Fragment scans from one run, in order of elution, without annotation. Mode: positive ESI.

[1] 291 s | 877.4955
723.2350=0.6% 877.4916=100.0%

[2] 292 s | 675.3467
176.1060=29.3% 177.1098=4.6% 206.1165=3.1% 234.1111=3.8% 601.3448=25.0% 602.3480=12.5% 603.3517=2.3% 675.3446=100.0%

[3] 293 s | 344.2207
189.0768=0.9% 261.9340=0.7% 298.1468=1.3% 299.9489=0.7% 300.2289=0.8% 325.9652=2.9% 326.1402=1.4% 326.1765=0.7% 326.2105=0.6% 344.2200=100.0%

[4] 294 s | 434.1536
138.1268=38.5% 139.1301=2.6% 170.1166=1.2% 251.0724=1.2% 306.2409=11.8% 307.2446=2.2% 416.2955=3.7% 434.1518=100.0%

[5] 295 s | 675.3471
176.1058=20.3% 193.8738=1.4% 206.1168=3.2% 213.1259=1.5% 234.1110=2.5% 245.1263=1.5% 549.4615=1.4% 601.3444=23.8% 614.2622=1.4% 675.3434=100.0%

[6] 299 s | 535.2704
109.0640=1.9% 179.0690=1.9% 189.0900=1.9% 203.1050=2.3% 235.0975=1.9% 257.1161=1.8% 297.1116=1.9% 499.1951=2.6% 517.1940=3.7% 535.2733=100.0%

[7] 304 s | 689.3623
119.8831=1.3% 190.1214=25.2% 191.1269=1.7% 220.1318=10.3% 248.1265=18.9% 249.1294=1.8% 307.1613=2.9% 615.3597=19.1% 616.3509=2.0% 689.3600=100.0%

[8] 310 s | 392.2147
143.1169=2.0% 354.2404=2.8% 355.2439=2.0% 392.2144=100.0%

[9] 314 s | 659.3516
176.1060=28.6% 177.1099=5.0% 206.1164=4.1% 234.1113=4.2% 585.3501=22.4% 586.3530=13.0% 587.3572=2.3% 659.3500=100.0%

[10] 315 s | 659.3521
176.1059=23.7% 177.1100=3.2% 206.1162=3.0% 234.1110=4.1% 585.3495=21.8% 586.3526=8.1% 587.3546=1.2% 659.3495=100.0%

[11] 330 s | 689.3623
151.0744=2.0% 176.1055=41.0% 177.1129=3.0% 206.1154=4.7% 206.9460=1.5% 234.1102=3.7% 601.3440=35.5% 602.3443=1.8% 658.3900=1.6% 689.3590=100.0%

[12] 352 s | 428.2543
252.1578=1.2% 288.1341=1.1% 392.2769=5.9% 393.2801=1.6% 428.2532=100.0%

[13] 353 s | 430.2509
252.1575=1.0% 290.1311=1.0% 392.2769=4.9% 393.2801=1.5% 430.2508=100.0%

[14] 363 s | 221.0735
173.0375=0.8% 187.0531=1.8% 191.0481=1.1% 197.0372=1.4% 201.0323=1.9% 206.1076=0.8% 209.0375=0.7% 211.0530=2.6% 215.0480=4.0% 221.0733=100.0%

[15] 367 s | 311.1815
148.0746=3.7% 202.1450=2.5% 203.1531=11.7% 252.1354=2.1% 265.1605=1.8% 269.1518=1.3% 283.1270=1.4% 283.1676=1.7% 293.1573=1.5% 311.1815=100.0%

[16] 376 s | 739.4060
87.9055=6.8% 149.0950=8.3% 184.0727=9.6% 185.8257=6.3% 196.0146=7.4% 341.7623=6.5% 373.1584=6.6% 376.7378=6.4% 651.5221=6.9% 739.4066=100.0%

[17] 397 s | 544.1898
173.0955=6.4% 272.2357=27.7% 316.2600=14.9% 331.2849=6.4% 356.2591=5.3% 372.2507=100.0% 375.2374=14.5% 402.2609=73.5% 416.2770=17.0% 544.1863=86.4%

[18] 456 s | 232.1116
136.0299=1.4% 160.0299=1.9% 184.0298=1.8% 188.0246=1.5% 192.0194=1.6% 196.0300=1.8% 212.0245=2.6% 217.0999=1.2% 220.0296=3.8% 232.1097=100.0%

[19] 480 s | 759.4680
80.8783=3.8% 132.0779=4.2% 136.0641=4.3% 262.8218=3.6% 531.3295=4.0% 667.1386=4.1% 681.4366=15.0% 699.4413=37.6% 741.4566=16.6% 759.4670=100.0%

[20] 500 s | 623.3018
189.1109=2.8% 209.0771=28.2% 211.0929=10.7% 227.1267=5.7% 257.2081=2.4% 435.1959=42.7% 437.2116=37.7% 461.3376=4.6% 482.3408=2.7% 623.2935=100.0%

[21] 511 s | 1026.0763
132.1011=6.4% 190.1061=4.6% 320.1681=7.1% 360.1977=6.0% 404.2229=5.5% 536.3195=13.8% 606.3594=100.0% 608.3749=45.4% 642.3367=8.5% 734.2683=8.8%

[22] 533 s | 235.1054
111.0529=19.1% 151.0382=50.1% 152.0415=2.5% 235.1050=100.0%

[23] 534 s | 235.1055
111.0530=17.1% 151.0383=47.1% 152.0416=1.4% 235.1051=100.0%

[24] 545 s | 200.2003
200.0612=13.7% 200.1748=11.6% 200.1996=100.0%

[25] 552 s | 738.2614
132.1010=9.7% 192.1218=6.1% 400.2303=6.5% 440.2616=4.8% 480.2905=4.1% 574.3699=100.0% 575.3733=32.4% 576.3854=29.2% 577.3883=9.5% 610.3442=4.7%

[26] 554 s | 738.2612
132.1009=5.2% 400.2301=6.0% 440.2614=4.3% 480.2921=3.3% 574.3695=100.0% 575.3729=17.0% 576.3852=26.4% 577.3874=4.6% 610.3470=4.5%

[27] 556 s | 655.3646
184.0720=49.6% 185.0751=8.3% 211.0935=14.5% 227.1271=10.0% 435.2322=40.2% 437.2110=24.8% 453.2329=7.4% 467.2566=15.9% 623.3355=100.0% 655.3587=43.5%

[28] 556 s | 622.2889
156.1009=4.8% 184.0719=9.4% 432.2635=5.6% 481.3460=3.8% 488.2872=6.2% 506.2992=21.5% 524.3099=100.0% 586.2653=5.7% 604.2745=11.2% 622.2863=34.3%

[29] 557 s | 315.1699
114.9607=4.1% 153.1017=4.3% 154.1078=46.7% 155.1115=3.7% 170.0849=86.6% 171.0884=6.7% 186.1642=4.2% 315.1697=100.0%

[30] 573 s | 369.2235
142.9376=0.6% 187.0354=0.8% 324.3239=10.2% 369.2222=100.0%

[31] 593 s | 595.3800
184.0721=17.4% 185.0758=3.2% 595.3776=100.0%

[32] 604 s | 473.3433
357.1452=0.6% 473.3404=100.0%

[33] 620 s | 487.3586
487.1955=2.6% 487.2328=7.5% 487.2669=14.0% 487.3726=100.0%

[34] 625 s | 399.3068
399.2662=100.0% 399.3142=36.4%

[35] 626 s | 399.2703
199.0716=100.0%

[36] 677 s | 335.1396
71.0857=3.6% 265.0606=100.0% 335.1372=17.9%

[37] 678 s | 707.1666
197.0777=38.7% 211.0936=37.4% 213.1107=13.1% 227.1274=20.0% 423.1955=94.3% 497.3781=21.5% 519.3611=84.3% 533.3775=100.0% 572.5026=12.7% 707.1735=61.7%

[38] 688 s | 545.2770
544.3002=3.8% 545.2748=100.0% 545.3870=10.2%

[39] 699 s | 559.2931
559.2914=100.0%

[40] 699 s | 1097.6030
328.0325=3.8% 559.2924=56.7% 560.2940=100.0% 561.2973=57.1% 563.0976=4.4% 625.9566=4.5% 680.7354=3.7% 726.5845=3.8% 745.5291=5.6% 986.7389=4.4%

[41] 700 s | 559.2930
559.2904=100.0% 559.3635=2.8% 559.3986=3.1%

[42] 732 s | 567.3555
567.3534=100.0%

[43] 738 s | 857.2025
59.0717=2.5% 79.0145=3.5% 143.0708=2.6% 185.0260=2.4% 290.0347=2.6% 430.7881=2.6% 437.9022=2.7% 767.3221=2.5% 836.6301=2.6% 857.1998=100.0%

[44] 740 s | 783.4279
270.9843=10.5% 273.1784=8.6% 329.0261=4.9% 555.2174=100.0% 556.2206=22.9% 783.4245=44.5%

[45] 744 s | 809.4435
270.9840=14.4% 273.1773=6.1% 299.1935=10.0% 329.0251=6.9% 555.2172=100.0% 556.2222=5.1% 581.2329=55.8% 582.2315=3.3% 809.4396=89.1%

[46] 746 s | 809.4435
270.9835=16.7% 273.1772=6.9% 288.9940=4.1% 299.1928=9.4% 329.0252=7.1% 555.2170=100.0% 556.2180=5.4% 581.2324=63.2% 582.2326=4.9% 809.4391=80.1%

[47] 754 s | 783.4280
270.9838=10.0% 273.1779=8.7% 329.0251=4.3% 555.2165=100.0% 556.2203=14.3% 783.4234=48.6%

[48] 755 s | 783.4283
270.9846=11.1% 273.1779=8.6% 329.0246=4.6% 555.2167=100.0% 556.2201=5.7% 783.4239=49.2%

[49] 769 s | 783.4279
270.9838=10.6% 273.1786=6.4% 329.0248=4.6% 555.2172=100.0% 783.4251=45.6%

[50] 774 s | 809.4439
171.8216=3.6% 270.9828=21.7% 273.1775=6.9% 299.1941=12.8% 329.0251=11.6% 500.3368=3.5% 512.0572=3.5% 555.2171=100.0% 581.2325=76.8% 809.4389=83.6%

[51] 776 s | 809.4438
230.9908=4.3% 270.9834=16.2% 273.1786=8.1% 299.1951=10.7% 329.0240=9.1% 423.9463=3.5% 555.2169=100.0% 581.2325=78.5% 583.4241=4.5% 809.4387=87.4%

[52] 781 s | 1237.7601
235.2574=3.3% 629.3677=55.6% 630.3714=100.0% 631.3745=57.7%

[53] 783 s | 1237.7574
67.1007=3.5% 629.3669=61.1% 630.3716=100.0% 631.3738=53.7% 671.3898=4.8% 1115.9808=3.8%

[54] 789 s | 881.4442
270.9839=28.1% 288.9947=4.8% 321.1777=13.9% 323.1935=15.7% 329.0249=16.6% 603.2165=100.0% 604.2189=25.2% 605.2321=68.8% 606.2351=16.6% 881.4388=63.4%

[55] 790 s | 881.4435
270.9845=31.0% 288.9949=5.6% 321.1782=16.5% 323.1938=18.7% 329.0255=18.7% 603.2171=100.0% 604.2191=18.0% 605.2325=70.8% 606.2361=12.4% 881.4390=58.4%

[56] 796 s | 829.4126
270.9845=10.4% 273.1797=3.2% 319.1625=12.3% 329.0257=13.2% 555.2172=100.0% 601.2020=13.3% 829.4076=29.7%

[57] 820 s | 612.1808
91.0565=39.6% 167.0542=28.5% 239.0934=52.5% 241.0906=24.2% 299.0596=35.8% 301.0573=30.6% 355.0674=59.0% 356.0679=34.6% 357.0655=100.0% 420.9908=20.6%

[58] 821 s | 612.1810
91.0566=42.9% 167.0545=25.1% 239.0936=54.8% 241.0904=26.6% 299.0597=41.0% 301.0573=26.6% 355.0678=63.5% 356.0673=34.4% 357.0658=100.0% 375.0752=20.1%

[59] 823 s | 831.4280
270.9843=18.5% 273.1776=7.4% 288.9964=4.0% 321.1779=11.8% 329.0255=11.6% 555.2170=100.0% 556.2192=10.2% 603.2173=54.5% 604.2191=4.5% 831.4237=63.9%

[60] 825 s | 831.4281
270.9841=21.0% 273.1783=9.7% 288.9953=3.7% 321.1780=12.5% 329.0249=11.1% 555.2171=100.0% 556.2201=23.0% 603.2166=62.7% 604.2197=14.9% 831.4243=67.5%

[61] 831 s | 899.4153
78.8811=6.7% 270.9832=12.0% 337.7282=7.0% 345.0168=10.4% 549.2803=7.9% 555.2172=73.8% 555.2910=7.2% 603.2150=42.6% 619.3585=6.9% 831.4236=100.0%

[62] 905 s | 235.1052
111.0526=18.6% 151.0379=50.2% 175.0739=6.7% 175.1101=5.3% 179.1052=6.9% 189.1254=5.0% 207.0992=4.9% 217.0844=5.8% 217.1210=8.3% 235.1038=100.0%

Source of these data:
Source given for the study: environmental samples
MS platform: LTQ Orbitrap Elite
Material: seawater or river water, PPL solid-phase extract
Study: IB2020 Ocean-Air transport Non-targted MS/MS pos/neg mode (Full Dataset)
